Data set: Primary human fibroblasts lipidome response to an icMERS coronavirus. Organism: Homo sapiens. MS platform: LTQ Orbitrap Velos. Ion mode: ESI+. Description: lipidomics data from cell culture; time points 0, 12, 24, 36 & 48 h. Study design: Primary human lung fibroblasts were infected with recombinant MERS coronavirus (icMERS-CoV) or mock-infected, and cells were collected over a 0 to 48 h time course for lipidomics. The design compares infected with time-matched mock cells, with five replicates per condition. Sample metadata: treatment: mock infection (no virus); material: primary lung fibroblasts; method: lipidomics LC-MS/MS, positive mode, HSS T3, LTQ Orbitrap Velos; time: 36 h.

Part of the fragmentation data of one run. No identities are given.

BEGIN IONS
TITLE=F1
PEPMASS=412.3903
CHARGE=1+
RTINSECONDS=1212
289.303 18
290.267 14
301.266 16
349.305 30
366.431 15
367.367 80
369.282 31
377.294 14
394.320 100
395.259 76
END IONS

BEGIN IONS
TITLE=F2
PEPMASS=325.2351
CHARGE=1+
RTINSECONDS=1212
95.085 2
97.101 1
105.033 2
109.101 3
121.101 2
123.117 3
268.170 3
269.173 2
307.261 2
325.235 100
END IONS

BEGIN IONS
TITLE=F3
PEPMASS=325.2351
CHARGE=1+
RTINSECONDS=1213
136.957 4
265.162 10
267.218 8
268.311 4
269.283 6
282.295 5
289.271 19
298.289 42
307.234 100
308.239 8
END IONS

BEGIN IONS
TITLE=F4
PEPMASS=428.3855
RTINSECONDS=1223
269.105 31
270.238 20
285.183 46
287.319 21
309.369 24
318.990 61
341.101 91
383.426 23
410.469 59
411.372 100
END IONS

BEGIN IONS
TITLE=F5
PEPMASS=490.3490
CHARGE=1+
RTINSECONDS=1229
416.198 14
417.387 14
427.192 23
430.274 18
445.379 46
446.548 13
469.012 18
472.482 100
473.465 40
482.361 12
END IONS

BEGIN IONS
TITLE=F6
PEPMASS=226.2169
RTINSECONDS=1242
86.085 14
100.091 22
141.019 12
166.165 26
173.127 18
191.182 14
192.232 9
193.224 10
208.209 100
209.169 33
END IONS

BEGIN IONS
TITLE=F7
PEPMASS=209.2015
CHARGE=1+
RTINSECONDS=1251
81.020 7
121.115 6
139.072 10
149.109 12
151.117 25
152.055 11
166.147 10
191.122 100
192.062 7
194.767 6
END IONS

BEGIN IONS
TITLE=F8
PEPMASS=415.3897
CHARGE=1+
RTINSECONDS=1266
142.077 16
193.164 6
210.133 18
226.108 7
228.158 10
334.384 7
335.287 32
336.314 49
352.316 100
397.296 21
END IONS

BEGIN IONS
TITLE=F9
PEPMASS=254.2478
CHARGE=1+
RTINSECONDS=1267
86.054 24
100.025 53
128.893 15
151.177 14
168.120 18
195.226 19
196.172 12
208.241 19
236.148 100
237.166 71
END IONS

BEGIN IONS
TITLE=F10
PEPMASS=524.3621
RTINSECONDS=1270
167.991 3
183.989 16
184.994 3
186.168 6
463.272 88
464.320 7
504.447 3
506.421 100
507.417 8
END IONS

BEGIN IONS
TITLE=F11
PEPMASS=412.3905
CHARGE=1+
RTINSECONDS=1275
327.141 20
335.259 14
349.340 74
352.354 31
354.209 16
367.360 47
370.266 26
394.372 98
395.369 100
403.252 29
END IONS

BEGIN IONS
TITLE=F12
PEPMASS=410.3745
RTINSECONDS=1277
148.049 5
348.334 7
350.318 100
352.340 25
364.403 4
365.385 3
368.280 3
369.151 14
392.309 25
393.316 9
END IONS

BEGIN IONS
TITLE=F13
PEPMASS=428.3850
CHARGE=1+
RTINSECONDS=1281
270.140 40
318.979 65
341.043 100
343.182 27
359.074 25
365.329 54
370.827 25
383.369 74
410.323 46
411.199 39
END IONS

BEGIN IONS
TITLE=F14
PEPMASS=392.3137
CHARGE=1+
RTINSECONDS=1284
150.089 5
221.175 6
222.178 6
250.178 4
251.182 5
262.178 57
263.181 100
337.023 7
375.302 13
392.313 87
END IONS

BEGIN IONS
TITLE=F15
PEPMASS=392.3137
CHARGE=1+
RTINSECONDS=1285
221.212 11
222.168 10
250.172 14
251.189 14
262.163 41
263.214 54
337.020 9
348.323 7
375.332 100
376.367 34
END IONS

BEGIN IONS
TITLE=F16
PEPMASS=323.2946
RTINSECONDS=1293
95.085 31
109.101 55
123.117 100
137.133 27
151.148 25
191.180 21
265.253 34
281.284 23
305.283 37
323.297 90
END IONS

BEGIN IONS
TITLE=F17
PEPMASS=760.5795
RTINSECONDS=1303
183.975 21
285.314 3
309.159 3
329.280 4
353.222 2
547.440 6
655.573 2
699.523 3
743.021 12
743.636 100
END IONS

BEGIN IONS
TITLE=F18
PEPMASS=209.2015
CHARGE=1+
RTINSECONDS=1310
137.104 13
146.941 9
149.039 13
150.127 8
153.037 11
167.065 17
173.138 18
181.119 17
182.229 24
191.000 100
END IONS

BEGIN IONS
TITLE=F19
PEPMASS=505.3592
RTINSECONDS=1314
379.299 17
431.303 13
445.467 36
446.411 18
447.333 32
459.353 12
461.720 19
469.355 12
487.461 100
488.410 32
END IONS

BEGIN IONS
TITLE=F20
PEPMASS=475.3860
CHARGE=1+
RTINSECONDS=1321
128.953 12
209.152 36
291.696 8
321.278 33
363.274 100
403.353 11
431.231 8
431.249 7
454.162 8
460.373 14
END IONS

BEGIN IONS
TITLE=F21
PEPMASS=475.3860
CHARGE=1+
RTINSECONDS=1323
239.168 15
363.380 56
415.273 11
417.248 21
419.263 100
420.282 12
457.457 86
458.339 39
459.294 32
460.336 16
END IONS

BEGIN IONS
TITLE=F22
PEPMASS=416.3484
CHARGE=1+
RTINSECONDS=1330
223.128 12
228.206 17
255.207 14
331.100 12
353.376 19
371.415 30
377.918 13
381.425 11
398.368 59
399.415 100
END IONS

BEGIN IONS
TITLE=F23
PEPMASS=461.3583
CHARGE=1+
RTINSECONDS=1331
121.060 18
128.953 52
140.143 28
173.949 16
176.990 26
177.829 19
287.996 19
348.287 100
371.195 18
418.241 98
END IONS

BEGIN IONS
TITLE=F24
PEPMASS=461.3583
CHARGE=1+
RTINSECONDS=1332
348.392 22
373.396 14
374.401 11
376.322 19
377.197 15
416.460 17
417.472 17
418.354 55
443.414 100
444.412 16
END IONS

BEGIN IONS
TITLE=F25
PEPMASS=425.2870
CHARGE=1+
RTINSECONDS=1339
226.261 21
293.291 26
303.366 16
351.393 40
365.270 44
367.331 27
379.316 16
380.350 18
407.415 100
408.410 94
END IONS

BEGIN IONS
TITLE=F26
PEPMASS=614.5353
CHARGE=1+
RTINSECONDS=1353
140.066 3
460.441 11
475.430 42
476.516 6
501.564 10
502.462 100
503.438 18
542.517 2
597.469 4
599.547 3
END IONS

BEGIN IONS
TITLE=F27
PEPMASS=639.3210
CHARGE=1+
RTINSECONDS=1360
369.221 12
433.260 4
583.365 25
611.412 100
621.425 7
END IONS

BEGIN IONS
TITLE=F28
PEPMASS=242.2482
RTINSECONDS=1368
126.167 9
172.222 15
179.110 13
183.856 21
196.188 29
200.076 100
221.006 7
224.171 75
225.117 37
242.247 77
END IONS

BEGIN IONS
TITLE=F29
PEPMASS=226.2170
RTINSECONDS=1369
72.050 32
123.149 20
128.977 11
140.112 35
163.156 14
167.211 34
191.197 21
193.071 11
208.122 100
209.234 59
END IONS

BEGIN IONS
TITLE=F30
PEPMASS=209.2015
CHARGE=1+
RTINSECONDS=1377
113.112 8
125.026 8
135.099 9
138.975 7
149.100 26
153.142 10
167.133 12
181.116 11
182.232 14
191.173 100
END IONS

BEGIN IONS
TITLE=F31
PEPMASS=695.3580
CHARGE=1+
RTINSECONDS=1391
563.475 44
571.553 39
597.617 46
633.503 32
639.249 76
659.447 38
660.427 39
677.261 70
678.405 59
687.000 100
END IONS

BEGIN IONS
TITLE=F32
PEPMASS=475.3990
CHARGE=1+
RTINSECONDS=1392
140.107 2
209.151 10
291.229 2
321.276 18
347.292 1
363.274 38
403.354 4
404.313 1
460.376 6
475.399 100
END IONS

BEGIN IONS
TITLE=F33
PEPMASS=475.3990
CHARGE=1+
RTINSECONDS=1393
209.142 5
321.269 27
322.286 3
363.280 100
364.265 14
403.459 10
419.242 6
457.406 3
460.401 19
461.477 5
END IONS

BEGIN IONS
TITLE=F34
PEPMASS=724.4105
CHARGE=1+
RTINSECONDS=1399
184.000 34
637.534 89
666.472 47
671.840 31
675.607 100
676.776 30
690.542 57
692.648 68
706.798 45
707.876 63
END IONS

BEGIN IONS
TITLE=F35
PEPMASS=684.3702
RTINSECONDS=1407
355.069 5
359.030 5
429.093 7
526.182 5
527.189 5
569.402 4
582.246 30
583.249 90
638.307 9
639.311 100
END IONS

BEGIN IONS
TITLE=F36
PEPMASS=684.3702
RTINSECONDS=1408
429.165 12
583.438 2
625.352 2
638.575 17
639.428 100
640.354 2
666.456 2
667.340 3
END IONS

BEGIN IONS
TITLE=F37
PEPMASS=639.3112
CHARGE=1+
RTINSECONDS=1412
337.023 3
338.027 3
393.087 4
394.089 8
395.091 7
526.184 14
527.186 28
582.245 23
583.248 100
639.311 16
END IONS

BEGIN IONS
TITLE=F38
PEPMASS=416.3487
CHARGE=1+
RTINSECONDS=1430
128.953 11
274.326 6
283.263 100
297.278 14
327.966 14
328.011 5
328.964 7
344.973 7
345.977 29
346.973 13
END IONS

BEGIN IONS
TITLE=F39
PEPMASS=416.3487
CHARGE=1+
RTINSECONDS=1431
283.306 100
327.121 10
328.132 20
329.142 9
331.317 13
355.940 8
371.319 18
372.180 10
398.415 52
399.392 42
END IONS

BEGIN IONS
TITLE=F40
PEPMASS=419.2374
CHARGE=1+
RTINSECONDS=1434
116.935 34
181.074 3
193.031 20
219.150 7
221.073 48
297.131 100
323.236 2
345.186 3
363.221 10
401.232 18
END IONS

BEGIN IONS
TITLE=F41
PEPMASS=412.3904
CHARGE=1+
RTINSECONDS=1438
197.123 7
292.256 8
301.280 12
327.062 10
349.284 9
352.414 16
376.390 96
388.425 7
394.423 100
395.409 82
END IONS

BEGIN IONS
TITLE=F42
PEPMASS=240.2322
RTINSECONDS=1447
156.070 26
164.189 43
180.155 48
181.230 95
194.157 34
195.240 64
198.169 31
222.206 100
223.218 78
240.230 63
END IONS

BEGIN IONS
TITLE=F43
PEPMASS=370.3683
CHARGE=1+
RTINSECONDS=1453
253.218 3
285.982 2
310.250 5
313.084 2
325.363 3
328.181 4
334.310 2
352.364 100
353.307 33
355.213 5
END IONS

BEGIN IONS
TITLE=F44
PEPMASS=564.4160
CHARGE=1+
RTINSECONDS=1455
462.432 3
480.435 100
481.429 27
504.287 2
508.460 43
509.491 13
519.559 2
546.450 8
547.546 8
END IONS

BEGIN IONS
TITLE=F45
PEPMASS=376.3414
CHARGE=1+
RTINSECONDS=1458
113.060 100
128.954 42
131.070 94
293.186 36
END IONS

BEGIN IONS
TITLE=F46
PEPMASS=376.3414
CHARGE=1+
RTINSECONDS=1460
83.056 9
97.130 4
113.008 43
131.017 100
254.304 4
255.313 3
293.181 5
302.328 5
331.291 9
359.423 10
END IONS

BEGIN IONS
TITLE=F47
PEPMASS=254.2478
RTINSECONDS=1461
86.117 41
152.089 24
166.181 29
168.149 40
169.151 35
194.105 72
195.198 48
219.229 34
236.218 85
237.186 100
END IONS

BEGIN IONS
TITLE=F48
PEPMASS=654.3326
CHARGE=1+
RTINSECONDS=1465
301.232 6
510.276 4
542.096 5
569.095 7
570.179 7
591.385 5
596.596 15
619.643 5
636.767 34
637.421 100
END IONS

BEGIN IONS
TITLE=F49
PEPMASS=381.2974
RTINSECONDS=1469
113.059 9
126.929 20
139.112 5
165.062 7
237.291 4
277.286 18
291.336 5
295.749 4
321.235 13
363.402 100
END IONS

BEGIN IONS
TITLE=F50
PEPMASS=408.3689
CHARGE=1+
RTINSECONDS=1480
250.730 2
345.203 2
348.159 4
349.062 2
353.030 2
363.354 11
390.343 20
391.351 100
END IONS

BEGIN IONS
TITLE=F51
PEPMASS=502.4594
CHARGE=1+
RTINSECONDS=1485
140.084 7
363.388 38
390.410 100
391.456 5
484.392 3
485.478 7
END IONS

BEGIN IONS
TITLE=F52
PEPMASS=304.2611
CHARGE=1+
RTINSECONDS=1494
135.077 57
191.204 84
203.165 54
204.110 100
205.133 41
218.221 52
219.242 50
259.299 63
269.233 71
287.857 83
END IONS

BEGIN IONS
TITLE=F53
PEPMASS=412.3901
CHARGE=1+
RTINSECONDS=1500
255.239 21
311.330 45
350.414 43
353.361 71
357.186 32
367.215 53
368.287 31
395.346 100
396.355 24
412.385 32
END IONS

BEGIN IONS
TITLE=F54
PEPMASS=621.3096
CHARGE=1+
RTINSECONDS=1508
415.320 2
565.316 100
566.394 27
603.516 3
END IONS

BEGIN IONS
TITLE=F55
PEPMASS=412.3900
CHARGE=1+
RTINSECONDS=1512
91.086 13
148.097 15
163.820 15
190.104 13
192.951 15
301.139 19
352.321 100
388.144 13
394.368 71
END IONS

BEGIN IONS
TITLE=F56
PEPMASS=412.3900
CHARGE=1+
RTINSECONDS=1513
301.259 6
327.200 6
349.396 6
353.353 15
354.418 7
356.322 11
365.397 7
367.357 20
394.405 100
395.382 36
END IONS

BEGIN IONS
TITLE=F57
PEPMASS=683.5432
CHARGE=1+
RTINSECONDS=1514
301.277 19
371.305 20
429.130 92
607.688 20
623.683 32
625.650 47
638.385 87
647.624 100
665.469 87
666.523 47
END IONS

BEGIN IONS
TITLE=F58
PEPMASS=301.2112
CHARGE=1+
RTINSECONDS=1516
123.113 32
142.934 24
161.210 65
175.150 52
189.078 62
217.207 36
240.275 100
243.167 40
245.204 57
284.304 57
END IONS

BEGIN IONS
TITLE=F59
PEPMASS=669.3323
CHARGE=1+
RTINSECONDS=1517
181.026 9
245.094 3
283.108 2
301.156 8
313.120 7
369.182 69
501.144 4
557.206 33
613.268 100
669.331 39
END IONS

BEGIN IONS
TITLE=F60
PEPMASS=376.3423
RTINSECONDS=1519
137.019 18
139.067 3
170.961 3
301.211 15
302.215 100
305.037 3
372.233 3
END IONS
